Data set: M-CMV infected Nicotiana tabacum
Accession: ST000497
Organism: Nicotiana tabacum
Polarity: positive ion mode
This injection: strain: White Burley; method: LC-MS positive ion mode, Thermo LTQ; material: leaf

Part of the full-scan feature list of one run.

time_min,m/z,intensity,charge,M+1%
2.14,342.1,5.5e4,1,19
2.14,337.3,1.7e4,-,-
2.14,358.3,1.2e4,-,-
2.15,475.4,4.8e4,1,30
2.15,409.4,2.3e4,1,35
2.15,387.4,2.1e4,-,-
2.15,235.1,1.9e4,-,-
2.15,228.3,1.5e4,-,-
2.15,121.1,1.2e4,-,-
2.16,212.1,3.8e4,-,-
2.16,252.2,3.8e4,-,-
2.16,370.1,3.7e4,-,-
2.16,229.1,3.0e4,-,-
2.16,355.1,2.9e4,1,23
2.16,284.2,1.5e4,-,-
2.16,230.1,1.5e4,-,-
2.16,486.5,1.3e4,1,24
2.16,372.1,1.2e4,-,-
2.16,253.1,1.7e4,-,-
2.17,386.2,3.1e4,-,-
2.17,301.3,2.7e4,-,-
2.18,314.2,1.2e4,-,-
2.19,351.4,1.3e4,-,-
2.19,306.2,3.0e4,-,-
2.21,307.3,6.0e4,-,-
2.21,158.1,3.0e4,-,-
2.21,483.3,2.3e4,1,30
2.21,177.1,2.8e4,-,-
2.21,245.1,1.3e4,-,-
2.22,438.4,5.5e4,-,-
2.22,439.2,2.9e4,-,-
2.22,440.4,1.9e4,-,-
2.22,353.2,1.5e4,-,-
2.23,450.2,1.9e4,1,40
2.23,334.2,1.6e4,-,-
2.24,490.1,6.3e4,1,17
2.24,455.4,2.4e4,-,-
2.24,308.3,1.5e4,-,-
2.24,890.2,5.7e4,-,-
2.24,441.1,4.9e4,1,23
